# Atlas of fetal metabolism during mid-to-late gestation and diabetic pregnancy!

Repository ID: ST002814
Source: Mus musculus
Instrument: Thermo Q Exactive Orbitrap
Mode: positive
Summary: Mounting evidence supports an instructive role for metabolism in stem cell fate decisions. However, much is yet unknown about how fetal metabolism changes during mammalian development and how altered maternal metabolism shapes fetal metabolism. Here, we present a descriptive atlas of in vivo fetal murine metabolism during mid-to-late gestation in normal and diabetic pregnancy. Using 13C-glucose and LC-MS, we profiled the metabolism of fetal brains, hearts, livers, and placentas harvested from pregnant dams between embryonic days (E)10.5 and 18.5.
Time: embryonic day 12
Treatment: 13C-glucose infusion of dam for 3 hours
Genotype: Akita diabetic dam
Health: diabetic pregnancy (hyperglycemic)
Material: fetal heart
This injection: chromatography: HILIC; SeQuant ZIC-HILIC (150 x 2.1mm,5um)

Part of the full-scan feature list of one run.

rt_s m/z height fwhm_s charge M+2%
1078 653.987 6.2e3 14 - -
1082 312.906 3.3e4 24 - -
1082 378.878 2.3e4 24 - -
1082 356.896 2.2e4 24 - -
1082 286.927 1.8e4 24 - -
1082 414.848 1.8e4 24 - -
1082 464.843 1.6e4 27 - -
1082 530.813 9.9e3 14 - -
1082 440.878 9.9e3 20 - -
1082 422.863 9.3e3 137 - -
1082 480.820 8.8e3 20 - -
1082 418.845 6.1e3 14 - -
1082 99.055 5.8e3 41 - -
1085 444.849 1.9e4 20 - -
1085 546.791 1.2e4 13 - -
1085 202.155 1.1e4 72 - -
1085 506.850 9.5e3 13 - -
1085 484.842 7.5e3 13 - -
1085 528.829 7.1e3 27 - -
1085 462.858 6.4e3 34 - -
1085 162.045 5.8e3 85 - -
1088 159.162 1.4e4 61 - -
1088 686.328 9.2e3 24 - -
1088 531.814 9.2e3 13 - -
1088 622.356 8.7e3 24 - -
1088 604.805 7.6e3 20 - -
1088 141.138 7.2e3 34 - -
1088 158.187 7.0e3 48 - -
1088 562.815 6.1e3 17 - -
1092 559.854 2.4e4 34 - -
1092 833.781 1.2e4 24 - -
1092 528.854 1.1e4 27 - -
1092 539.845 1.0e4 24 - -
1092 695.848 7.6e3 27 - -
1095 89.108 1.0e5 278 - -
1095 968.774 5.9e4 31 - -
1095 663.845 5.8e4 34 - -
1095 822.791 4.8e4 27 - -
1095 621.854 4.8e4 30 - -
1095 590.854 4.3e4 34 - -
1095 614.809 3.5e4 34 - -
1095 72.081 2.7e4 284 - -
1095 760.791 2.0e4 34 - -
1095 128.947 1.7e4 24 - -
1095 581.836 1.4e4 24 - -
1095 957.784 1.1e4 24 - -
1095 790.320 9.4e3 14 - -
1095 812.302 9.2e3 24 - -
1095 634.818 6.8e3 21 - -
1095 506.873 6.2e3 17 - -
1095 91.054 5.6e3 44 - -
1099 800.809 1.3e5 34 1 -
1099 486.863 1.2e5 38 1 -
1099 884.791 1.0e5 31 1 -
1099 570.845 9.2e4 34 1 -
1099 654.827 8.8e4 34 1 -
1099 674.836 7.8e4 27 1 -
1099 758.818 6.7e4 27 1 -
1099 842.800 6.4e4 27 1 -
1099 676.809 5.7e4 34 - -
1099 685.827 5.3e4 27 - -
1099 769.809 4.8e4 27 - -
1099 811.800 4.6e4 27 - -
1099 643.836 4.5e4 27 - -
1099 747.827 4.4e4 27 - -
1099 926.783 4.0e4 27 1 -
1099 601.845 3.9e4 30 - -
1099 698.791 3.7e4 34 - -
1099 895.782 3.7e4 27 1 -
1099 552.809 3.6e4 34 - -
1099 486.837 3.6e4 34 - -
1099 128.992 3.1e4 21 - -
1099 530.828 3.1e4 34 - -
1099 696.819 2.9e4 27 - -
1099 979.765 2.8e4 27 - -
1099 780.800 2.5e4 27 - -
1099 915.793 2.3e4 24 - -
1099 612.836 2.2e4 27 - -
1099 844.772 1.6e4 24 - -
1099 405.198 1.6e4 38 - -
1099 759.320 1.6e4 27 2 -
1099 707.808 1.5e4 27 - -
1099 843.302 1.5e4 27 2 -
1099 517.863 1.4e4 27 - -
1099 623.827 1.4e4 24 - -
1099 917.765 1.3e4 24 - -
1099 720.773 1.3e4 38 - -
1099 633.347 1.2e4 27 - -
1099 770.311 1.2e4 21 - -
1099 885.293 1.2e4 21 2 -
1099 854.292 1.2e4 21 - -
1099 658.772 1.2e4 24 - -
1099 718.800 9.9e3 21 - -
1099 969.276 9.4e3 17 - -
1099 959.754 9.4e3 14 - -
1099 938.275 9.1e3 21 2 -
1099 591.356 8.5e3 17 - -
1099 644.338 8.4e3 21 - -
1099 537.872 7.4e3 21 - -
1099 602.347 7.0e3 21 - -
1099 342.169 6.1e3 198 - -
1102 632.845 1.6e5 34 1 -
1102 716.827 1.6e5 34 1 -
1102 402.881 1.5e5 38 1 -
1102 212.935 1.5e5 24 - -
1102 548.863 1.3e5 34 1 -
1102 380.873 1.1e5 34 - -
1102 424.863 1.1e5 38 - -
1102 446.845 9.4e4 34 - -
1102 610.863 7.7e4 34 1 -
1102 694.845 7.0e4 34 - -
1102 738.809 6.3e4 34 - -
1102 116.082 5.9e4 41 - -
1102 208.938 5.6e4 38 - -
1102 442.899 5.6e4 34 - -
1102 727.818 5.4e4 27 - -
1102 778.827 5.0e4 34 - -
1102 592.827 4.8e4 34 - -
1102 853.791 4.7e4 27 - -
1102 906.774 4.5e4 31 - -
1102 128.969 4.5e4 14 - -
1102 508.845 4.3e4 38 - -
1102 105.042 4.0e4 28 - -
1102 789.819 3.8e4 27 - -
1102 937.774 3.5e4 27 1 -
1102 128.948 3.3e4 17 - -
1102 147.998 3.0e4 28 - -
1102 212.032 2.9e4 28 - -
1102 358.892 2.6e4 30 - -
1102 864.782 2.5e4 27 - -
1102 862.810 2.2e4 30 - -
1102 636.791 2.2e4 34 - -
1102 990.756 2.2e4 27 - -
1102 873.801 2.1e4 27 - -
1102 128.957 2.1e4 28 - -
1102 948.764 2.0e4 27 - -
1102 946.792 2.0e4 34 - -
1102 782.774 1.9e4 34 - -
1102 928.755 1.7e4 27 - -
1102 168.939 1.6e4 14 - -
1102 801.311 1.6e4 27 2 -
1102 749.800 1.4e4 24 - -
1102 168.922 1.4e4 28 - -
1102 257.098 1.3e4 31 - -
1102 675.338 1.3e4 27 2 -
1102 875.773 1.3e4 24 - -
1102 927.284 1.3e4 24 2 -
1102 128.946 1.3e4 24 - -
1102 728.319 1.2e4 24 - -
1102 706.338 1.2e4 24 - -
1102 896.284 1.1e4 21 2 -
1102 664.347 1.0e4 21 - -
1102 592.800 1.0e4 27 - -
1102 186.956 9.8e3 17 - -
1102 128.962 9.0e3 17 - -
1102 314.901 8.8e3 27 - -
1102 980.266 8.2e3 17 - -
1102 79.647 7.4e3 21 - -
1102 70.316 7.3e3 21 - -
1102 874.302 7.1e3 17 - -
1102 781.301 6.2e3 17 - -
1102 118.091 5.3e3 21 - -
1105 252.927 1.3e5 28 - -
1105 464.881 1.0e5 38 1 -
1105 705.836 5.5e4 31 - -
1105 579.863 3.1e4 30 - -
1105 831.810 2.7e4 27 - -
1105 216.066 2.0e4 116 - -
1105 665.818 1.7e4 27 - -
1105 717.329 1.6e4 27 2 -
1105 791.791 1.5e4 24 - -
1105 104.008 1.5e4 24 - -
1105 804.755 1.1e4 31 - -
1105 748.329 9.5e3 24 - -
1105 497.854 7.7e3 24 - -
1105 111.080 5.6e3 34 - -
1105 127.112 5.3e3 21 - -
1109 168.938 1.8e4 21 - -
1109 143.984 1.3e4 31 - -
1112 724.814 2.1e4 21 - -
1112 766.805 1.8e4 14 - -
1112 682.823 1.8e4 24 - -
1112 713.822 1.7e4 14 - -
1112 808.796 1.7e4 14 - -
1112 777.796 1.7e4 14 - -
1112 693.813 1.6e4 14 - -
1112 640.832 1.5e4 18 - -
1116 648.819 3.5e4 14 - -
1116 732.801 3.1e4 14 - -
1116 816.783 2.7e4 14 - -
1116 670.800 2.2e4 14 - -
1119 312.891 1.1e5 17 - -
1119 290.883 1.0e5 18 - -
1119 334.873 8.9e4 18 - -
1119 396.873 5.9e4 18 - -
1119 542.855 5.4e4 18 - -
1119 356.854 5.0e4 18 - -
1119 228.909 3.8e4 24 - -
1119 564.837 3.7e4 18 - -
1119 290.909 3.6e4 24 - -
